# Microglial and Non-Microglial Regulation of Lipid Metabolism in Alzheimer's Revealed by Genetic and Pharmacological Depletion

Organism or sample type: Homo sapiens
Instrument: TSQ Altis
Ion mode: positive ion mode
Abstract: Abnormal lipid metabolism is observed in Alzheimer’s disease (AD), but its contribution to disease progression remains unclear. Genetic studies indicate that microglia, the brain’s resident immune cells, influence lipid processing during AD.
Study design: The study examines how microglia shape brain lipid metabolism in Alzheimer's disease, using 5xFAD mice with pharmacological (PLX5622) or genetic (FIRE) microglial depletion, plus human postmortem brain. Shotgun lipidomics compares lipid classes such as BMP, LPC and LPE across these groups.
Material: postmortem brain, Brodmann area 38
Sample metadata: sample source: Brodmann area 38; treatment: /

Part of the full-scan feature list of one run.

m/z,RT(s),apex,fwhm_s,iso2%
709.2,386,4.4e5,17,-
669.0,386,3.1e5,6,-
666.2,386,3.1e5,10,-
868.5,386,3.1e5,90,-
942.7,386,3.1e5,14,-
701.4,386,2.9e5,46,-
838.9,386,2.9e5,9,-
995.6,386,2.6e5,12,-
821.6,387,4.3e5,55,-
961.8,387,3.9e5,38,-
684.0,387,3.3e5,12,-
678.2,387,3.2e5,99,-
924.2,387,2.8e5,18,-
808.3,388,5.6e5,14,-
748.1,388,4.1e5,11,-
861.6,388,3.5e5,31,-
645.7,388,3.4e5,25,-
635.9,388,2.9e5,10,-
670.9,388,2.8e5,6,-
644.4,388,2.8e5,5,-
860.0,388,2.7e5,10,-
611.0,388,2.6e5,9,-
810.2,389,3.4e5,6,-
653.1,389,3.3e5,7,-
654.6,389,2.9e5,9,-
909.8,389,2.8e5,14,-
878.3,389,2.8e5,9,-
753.6,390,8.5e5,38,-
763.2,390,3.9e5,7,-
751.2,390,3.5e5,11,-
853.0,390,2.8e5,13,-
952.8,390,2.8e5,17,-
778.0,390,5.3e5,22,-
730.6,390,4.5e5,53,-
841.6,390,4.3e5,35,-
743.8,390,3.6e5,2,-
637.0,390,3.1e5,8,-
728.0,390,3.1e5,5,-
657.6,390,3.0e5,11,-
986.4,390,2.8e5,52,-
659.3,390,2.8e5,30,-
989.5,390,2.7e5,30,-
653.8,391,3.0e5,6,-
711.9,392,4.0e5,7,-
691.5,392,3.7e5,11,-
829.7,392,3.5e5,14,-
659.9,392,3.2e5,71,-
897.8,392,2.7e5,14,-
885.5,392,2.7e5,18,-
979.0,392,2.6e5,23,-
862.7,393,3.5e5,58,-
629.6,393,3.2e5,34,-
617.2,393,3.0e5,17,-
603.5,393,2.9e5,28,-
671.2,393,2.8e5,5,-
903.9,393,2.7e5,51,-
827.1,393,2.7e5,11,-
879.0,393,2.7e5,13,-
804.8,394,5.3e5,10,-
605.5,394,3.5e5,13,-
745.1,394,3.1e5,14,-
715.3,394,3.0e5,22,-
852.0,394,2.8e5,15,-
883.1,394,2.6e5,8,-
780.0,394,7.3e5,7,-
772.1,394,3.6e5,7,-
707.2,394,3.5e5,16,-
684.9,394,3.2e5,11,-
612.7,394,2.9e5,22,-
901.3,394,2.8e5,11,-
934.3,394,2.7e5,16,-
736.8,395,4.8e5,10,-
698.5,395,3.4e5,17,-
867.7,395,2.9e5,26,-
608.9,395,2.8e5,18,-
722.6,396,5.3e5,13,-
644.8,396,3.2e5,14,-
872.6,396,2.7e5,24,-
611.4,396,2.7e5,12,-
691.9,397,3.7e5,14,-
639.0,397,3.4e5,11,-
750.1,397,2.8e5,7,-
665.7,397,2.8e5,8,-
963.8,397,2.6e5,33,-
878.6,398,2.7e5,14,-
903.4,398,2.7e5,14,-
777.1,398,4.7e5,12,-
840.2,398,4.1e5,6,-
824.5,398,4.1e5,70,-
699.1,398,3.6e5,16,-
620.9,398,3.3e5,18,-
690.7,398,3.1e5,17,-
877.8,398,2.7e5,7,-
692.9,399,5.4e5,6,-
613.6,399,3.1e5,19,-
883.7,399,3.1e5,24,-
719.2,400,3.2e5,15,-
705.0,400,3.2e5,18,-
864.1,400,2.6e5,13,-
750.4,401,3.4e5,6,-
824.9,401,3.3e5,17,-
859.5,401,2.8e5,23,-
764.8,402,1.0e6,7,-
779.3,402,5.0e5,6,-
725.4,402,4.6e5,49,-
914.9,402,4.1e5,30,-
748.7,402,4.1e5,17,-
730.1,402,3.8e5,9,-
689.6,402,3.3e5,5,-
896.1,402,3.0e5,14,-
964.1,402,2.8e5,26,-
647.6,402,2.7e5,6,-
610.6,402,2.6e5,3,-
617.7,402,2.9e5,27,-
860.2,402,2.6e5,10,-
750.7,403,4.5e5,10,-
699.4,403,3.7e5,20,-
671.5,403,3.0e5,24,-
720.4,403,2.9e5,21,-
842.8,404,3.6e5,7,-
650.3,404,3.6e5,23,-
600.9,404,3.1e5,7,-
729.2,404,2.7e5,26,-
967.2,404,2.7e5,5,-
805.4,405,3.0e5,10,-
672.9,405,3.0e5,11,-
625.0,406,4.1e5,7,-
749.5,406,3.9e5,42,-
649.5,406,3.2e5,17,-
897.4,406,2.8e5,27,-
647.2,406,4.1e5,10,-
772.9,406,3.1e5,6,-
613.2,406,2.6e5,25,-
752.4,407,7.5e5,17,-
806.0,407,4.2e5,8,-
932.2,407,2.9e5,14,-
884.4,407,2.8e5,14,-
616.3,408,3.3e5,18,-
659.3,409,3.2e5,17,-
636.1,410,3.0e5,4,-
922.9,410,3.0e5,26,-
604.5,410,2.9e5,40,-
891.0,410,2.7e5,21,-
853.2,410,2.6e5,8,-
658.6,410,2.6e5,19,-
886.3,410,2.6e5,32,-
629.1,410,3.6e5,7,-
636.9,410,2.8e5,7,-
691.2,411,3.4e5,62,-
640.7,411,3.2e5,25,-
735.9,413,3.8e5,6,-
750.9,413,2.8e5,5,-
823.0,414,3.6e5,14,-
773.7,414,3.4e5,6,-
646.7,414,2.7e5,7,-
763.3,415,4.7e5,6,-
725.5,415,4.1e5,10,-
844.4,415,3.2e5,7,-
916.8,415,2.7e5,19,-
650.4,416,3.0e5,4,-
